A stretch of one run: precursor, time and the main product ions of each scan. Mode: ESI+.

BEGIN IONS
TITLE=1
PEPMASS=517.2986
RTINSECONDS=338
176.9953 6
184.0737 7
313.2666 6
319.2317 6
349.1875 6
363.1633 9
514.2520 6
515.2814 6
515.3564 10
517.3011 100
END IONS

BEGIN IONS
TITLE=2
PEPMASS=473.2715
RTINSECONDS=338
113.1017 7
185.0994 6
199.1689 7
299.2606 7
319.1355 8
419.3316 7
438.3421 7
455.3644 6
457.2896 8
473.2777 100
END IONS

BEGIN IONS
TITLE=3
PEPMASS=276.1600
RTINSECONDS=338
151.1529 5
180.9095 5
186.0911 13
187.0939 6
202.1207 7
203.1432 5
217.1074 4
227.1283 5
261.1312 15
276.1615 100
END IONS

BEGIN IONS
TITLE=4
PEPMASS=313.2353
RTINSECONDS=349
85.1032 1
94.0779 2
109.0988 1
135.1167 1
219.0564 1
229.1914 1
239.2516 1
293.2091 1
295.1643 2
313.2342 100
END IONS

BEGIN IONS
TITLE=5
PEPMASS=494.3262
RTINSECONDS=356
133.0854 16
133.1028 14
155.0110 14
165.0950 25
205.1194 27
317.2030 14
339.2891 100
340.2926 19
457.3313 20
492.3101 14
END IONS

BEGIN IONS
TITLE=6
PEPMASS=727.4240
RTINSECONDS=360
89.0593 1
277.2213 1
385.1787 5
386.1823 2
477.2479 1
667.3259 1
669.4196 6
724.4628 3
724.9714 2
727.4250 100
END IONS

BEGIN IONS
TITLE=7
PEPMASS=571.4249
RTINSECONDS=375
89.0608 11
133.0863 13
177.1116 7
221.1403 5
227.2012 100
228.2044 16
553.3952 15
554.3981 4
562.8522 3
571.4269 8
END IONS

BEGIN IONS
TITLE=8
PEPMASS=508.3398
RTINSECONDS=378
89.0606 12
133.0868 10
177.1137 7
227.2003 44
228.2046 8
353.3066 58
354.3081 16
490.3324 15
491.3365 5
508.3409 100
END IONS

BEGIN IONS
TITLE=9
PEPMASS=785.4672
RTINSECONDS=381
89.0620 2
281.2262 2
699.3546 5
727.4613 9
728.4584 3
781.3977 2
781.5131 4
783.3750 6
783.4946 2
785.4655 100
END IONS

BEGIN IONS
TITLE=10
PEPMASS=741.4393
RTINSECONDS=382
133.0869 3
291.2333 2
655.3184 2
683.4358 6
684.4397 5
737.3679 2
737.4887 2
738.3827 4
739.4606 2
741.4409 100
END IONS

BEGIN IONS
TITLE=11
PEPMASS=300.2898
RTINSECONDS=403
83.0845 10
169.1634 11
227.9432 12
263.2310 11
282.2742 10
283.1805 10
283.2620 10
284.2564 15
298.3374 10
300.2926 100
END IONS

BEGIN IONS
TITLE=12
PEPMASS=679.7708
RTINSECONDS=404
89.0606 100
133.0849 53
144.0784 36
221.1326 31
333.1894 28
499.3022 37
674.4445 26
677.4093 36
677.4825 55
679.7720 64
END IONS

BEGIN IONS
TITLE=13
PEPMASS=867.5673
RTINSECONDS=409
133.0877 17
177.1183 8
255.2271 8
256.2358 10
541.4495 7
620.4012 7
864.5158 19
865.4969 15
865.5648 13
867.5706 100
END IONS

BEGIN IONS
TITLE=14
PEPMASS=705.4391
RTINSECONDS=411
133.0846 3
195.1396 4
357.2899 5
529.3622 3
647.4413 6
701.4550 5
702.4408 6
703.0765 3
703.4457 3
705.4403 100
END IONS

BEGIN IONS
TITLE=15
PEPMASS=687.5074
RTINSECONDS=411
89.0614 7
131.0719 4
133.0875 6
159.1205 3
255.2324 100
256.2353 14
463.2582 3
669.4800 8
685.4345 4
687.5079 15
END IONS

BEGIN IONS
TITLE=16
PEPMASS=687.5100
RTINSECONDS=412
121.0637 4
131.0745 4
133.0874 13
177.1137 6
255.1913 4
255.2314 100
256.2372 27
669.4812 5
670.4924 5
687.5145 21
END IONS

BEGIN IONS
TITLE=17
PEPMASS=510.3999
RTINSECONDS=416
89.0665 4
142.9392 11
177.1097 5
255.2330 100
256.2381 17
473.3657 3
493.3775 13
494.3883 3
507.3085 3
510.4001 8
END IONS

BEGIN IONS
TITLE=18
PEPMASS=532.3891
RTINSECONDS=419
115.0776 8
117.0912 35
118.0938 4
166.1304 5
175.1346 14
176.1394 5
291.2256 4
529.3336 100
530.3364 52
532.3832 5
END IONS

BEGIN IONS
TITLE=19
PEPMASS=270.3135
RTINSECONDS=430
85.0968 46
145.1034 100
165.1535 46
173.1328 38
189.1634 48
268.2678 33
END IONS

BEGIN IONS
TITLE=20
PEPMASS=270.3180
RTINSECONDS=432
85.1006 7
187.1491 5
191.0834 6
228.1906 6
228.2331 30
231.0984 6
251.1943 6
270.3152 100
END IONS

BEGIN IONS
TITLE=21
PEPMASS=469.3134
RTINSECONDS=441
101.0789 20
123.1200 30
153.1259 25
283.2614 39
449.3658 23
466.5345 100
467.2562 28
467.3112 30
467.3764 36
467.5490 41
END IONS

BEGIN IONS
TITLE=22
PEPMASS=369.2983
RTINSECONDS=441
83.0872 9
118.0314 9
121.1040 20
198.0855 7
214.0976 6
233.2011 13
293.2730 9
316.9641 11
349.3165 11
369.2939 100
END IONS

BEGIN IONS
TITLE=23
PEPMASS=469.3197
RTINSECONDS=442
109.1001 33
123.1212 36
133.0871 35
165.1290 27
283.2629 100
431.3495 40
466.5311 91
467.2848 61
467.4043 52
467.5350 59
END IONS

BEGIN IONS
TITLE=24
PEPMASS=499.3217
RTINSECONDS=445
133.0882 9
137.1317 6
147.0867 5
149.1309 9
381.2992 10
441.3209 7
442.3362 9
496.3220 8
497.3382 6
499.3263 100
END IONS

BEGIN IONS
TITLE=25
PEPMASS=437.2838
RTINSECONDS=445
98.9852 57
109.0981 7
116.9943 12
133.0822 6
139.1107 7
193.1081 5
201.1602 7
377.2709 25
414.8669 8
437.2847 100
END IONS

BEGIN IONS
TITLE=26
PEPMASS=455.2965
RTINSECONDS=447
99.1157 5
123.1154 6
127.1145 6
137.0583 5
150.1024 5
227.0926 9
251.1895 6
313.2734 10
453.3282 12
455.2964 100
END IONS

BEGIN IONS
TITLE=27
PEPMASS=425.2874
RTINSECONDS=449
84.0840 6
97.1070 6
100.0799 6
101.0993 6
139.0855 8
165.0916 33
192.1368 6
205.1245 8
423.3247 5
425.2928 100
END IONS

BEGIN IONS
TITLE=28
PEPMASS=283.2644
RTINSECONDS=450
210.2278 5
214.8887 8
227.0890 10
241.1254 7
242.2101 7
242.2508 25
247.2521 7
283.2660 100
END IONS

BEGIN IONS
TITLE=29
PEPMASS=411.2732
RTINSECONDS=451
87.0447 8
137.1272 7
177.1175 8
183.1762 8
247.2018 8
268.7982 8
298.2596 11
393.3421 9
407.1792 11
411.2696 100
END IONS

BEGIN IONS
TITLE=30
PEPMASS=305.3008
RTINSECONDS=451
80.0493 41
303.2826 4
305.3043 100
END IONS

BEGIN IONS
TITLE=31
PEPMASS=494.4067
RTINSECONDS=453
175.1302 3
283.1873 2
283.2640 100
284.2666 25
477.3737 14
478.3862 2
494.4055 3
END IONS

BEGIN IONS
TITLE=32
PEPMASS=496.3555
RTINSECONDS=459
89.0606 78
98.9845 18
117.0930 19
133.0874 59
155.1007 19
166.0871 19
177.1137 33
199.1263 36
221.1370 25
494.5678 100
END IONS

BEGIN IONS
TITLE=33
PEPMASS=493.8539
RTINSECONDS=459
89.0592 100
111.0788 34
124.0818 58
133.0878 47
177.1127 64
196.0870 37
199.1291 53
253.1628 33
255.2311 61
485.3482 67
END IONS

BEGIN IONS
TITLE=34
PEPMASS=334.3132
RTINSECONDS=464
81.0681 4
95.0858 5
96.0939 5
121.0612 4
137.1280 4
140.1079 4
219.8792 4
278.2484 7
332.3354 16
334.3126 100
END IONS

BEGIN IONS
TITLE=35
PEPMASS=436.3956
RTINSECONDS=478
98.9839 100
116.9976 8
133.0862 7
135.1092 5
168.0222 5
179.0029 4
375.3480 8
419.3754 20
420.3869 4
430.3360 4
END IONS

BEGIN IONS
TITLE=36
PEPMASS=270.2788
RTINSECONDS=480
110.0942 3
139.1083 3
139.1481 3
169.1551 8
230.1367 3
238.2464 4
270.2815 100
END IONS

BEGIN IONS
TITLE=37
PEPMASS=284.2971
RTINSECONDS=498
88.0410 5
97.1029 5
127.1355 7
177.1201 5
228.8587 7
240.2729 7
243.2904 7
281.9014 9
282.2623 8
284.2967 100
END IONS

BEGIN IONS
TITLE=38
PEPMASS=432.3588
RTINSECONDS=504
98.9843 80
151.0746 14
164.0847 35
165.0855 7
175.1044 7
189.0944 14
191.1066 100
414.3499 7
415.3513 8
432.3580 96
END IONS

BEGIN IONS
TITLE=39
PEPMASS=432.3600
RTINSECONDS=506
98.9853 18
151.0750 6
152.0826 14
164.0836 35
189.0921 15
190.0953 8
191.1077 100
192.1094 15
414.3509 7
432.3596 74
END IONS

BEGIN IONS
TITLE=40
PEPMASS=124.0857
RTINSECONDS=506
83.0611 5
124.0874 100
END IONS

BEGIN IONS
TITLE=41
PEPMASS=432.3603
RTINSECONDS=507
98.9852 45
151.0782 7
152.0839 8
164.0858 25
189.0941 13
190.0990 6
191.1073 100
192.1100 9
414.3434 8
432.3605 79
END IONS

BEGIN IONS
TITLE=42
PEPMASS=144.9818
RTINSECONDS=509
121.9663 100
122.9704 8
123.9709 13
131.9612 29
133.9610 3
144.9821 22
END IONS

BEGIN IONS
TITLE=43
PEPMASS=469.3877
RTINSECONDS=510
93.0684 3
190.1762 3
426.3662 3
466.5363 54
467.2666 4
467.3343 10
467.3666 8
467.4914 3
467.5397 42
469.3868 100
END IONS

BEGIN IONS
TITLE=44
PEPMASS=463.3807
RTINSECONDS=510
108.9045 23
119.0928 21
133.0839 22
139.0810 21
195.1234 20
311.2963 64
417.3861 21
445.3624 29
447.4044 66
463.3783 100
END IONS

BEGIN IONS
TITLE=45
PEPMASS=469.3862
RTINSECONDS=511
85.0971 1
242.2879 1
277.1779 1
372.1321 1
397.7710 1
466.3662 1
466.5381 19
467.3347 10
467.5417 10
469.3872 100
END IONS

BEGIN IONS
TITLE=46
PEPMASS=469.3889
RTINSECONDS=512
98.9853 1
188.0944 1
241.1932 1
331.3419 1
466.2951 1
466.4546 1
466.5363 17
467.3352 12
467.5390 11
469.3868 100
END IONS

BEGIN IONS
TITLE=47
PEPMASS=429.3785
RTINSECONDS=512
95.0865 9
111.1172 7
164.1512 8
165.0922 100
205.1288 7
393.3331 8
412.3600 9
427.3054 16
427.3535 10
429.3729 81
END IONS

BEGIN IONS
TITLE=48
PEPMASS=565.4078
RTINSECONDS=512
117.0881 9
173.1334 8
213.1145 8
221.1349 8
311.3013 9
527.4741 8
544.4752 9
562.4811 20
563.3888 10
565.4094 100
END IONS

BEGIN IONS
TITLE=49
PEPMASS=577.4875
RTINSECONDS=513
477.3908 26
539.4422 26
541.4528 27
557.4567 93
558.4598 46
559.4732 100
560.4769 42
561.4890 26
575.4659 50
577.4881 50
END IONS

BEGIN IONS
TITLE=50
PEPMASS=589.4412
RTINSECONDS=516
115.1115 87
117.0917 100
119.0871 17
173.1169 17
173.1548 67
175.1331 96
233.1725 26
310.3176 22
311.2945 23
571.4786 17
END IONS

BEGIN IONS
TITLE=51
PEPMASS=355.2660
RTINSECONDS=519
93.0714 19
121.1021 21
131.0865 26
149.1324 37
173.1355 21
199.1470 22
300.2828 24
337.2480 25
353.3661 28
355.2656 100
END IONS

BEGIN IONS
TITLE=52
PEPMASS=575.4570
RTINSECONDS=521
86.0586 17
199.1693 100
200.1730 17
227.2013 100
265.2180 17
279.2291 26
339.3277 29
557.4557 79
558.4612 39
559.4692 31
END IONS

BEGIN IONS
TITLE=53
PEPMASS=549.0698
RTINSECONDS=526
108.0865 32
117.0913 93
146.1115 21
165.0919 34
175.1341 100
199.1656 24
227.2023 66
255.2343 65
282.2791 30
367.2599 22
END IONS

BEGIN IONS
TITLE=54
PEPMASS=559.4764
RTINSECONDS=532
117.0899 18
121.1021 9
147.1186 16
149.1303 8
175.1355 8
243.2134 14
357.2802 100
358.2867 21
557.4564 25
559.4729 74
END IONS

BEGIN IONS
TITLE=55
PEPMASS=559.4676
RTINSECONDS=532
89.0609 6
117.0924 9
147.1148 8
175.1342 8
215.1777 7
261.1873 7
357.2796 100
358.2815 28
557.4563 14
559.4727 52
END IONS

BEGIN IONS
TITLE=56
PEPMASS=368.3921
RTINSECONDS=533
111.1123 6
116.1051 6
119.0913 7
131.0875 7
139.1109 6
233.1404 8
268.2729 8
284.2995 8
366.3746 21
368.3894 100
END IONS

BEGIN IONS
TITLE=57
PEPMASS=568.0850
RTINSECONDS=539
117.0907 100
175.1329 82
176.1346 21
204.1562 36
233.1793 28
282.2831 81
309.3271 33
310.3121 70
565.5699 78
566.5731 25
END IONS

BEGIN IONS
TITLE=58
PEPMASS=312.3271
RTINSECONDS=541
84.0791 5
98.0957 5
111.1176 8
139.1476 5
162.0655 4
185.1345 5
274.1833 6
309.7216 4
310.2996 4
312.3279 100
END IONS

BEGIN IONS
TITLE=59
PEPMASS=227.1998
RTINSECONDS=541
83.0866 9
85.0995 11
142.0784 7
155.9773 6
167.1472 7
179.1763 7
184.2004 9
185.2054 10
193.1664 6
227.2019 100
END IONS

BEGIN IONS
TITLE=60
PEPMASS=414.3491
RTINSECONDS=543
83.0864 13
117.0724 12
151.0779 100
152.0763 20
159.1205 11
161.1336 11
165.0899 11
177.1154 10
191.1030 16
414.3484 88
END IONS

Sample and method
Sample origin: Homo sapiens
Acquired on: maXis
Study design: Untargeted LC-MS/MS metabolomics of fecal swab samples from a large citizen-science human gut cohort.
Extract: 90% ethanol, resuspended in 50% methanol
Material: feces
Clinical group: unhealthy (not otherwise specified)
Project: AmericanGut3K dataset
Repository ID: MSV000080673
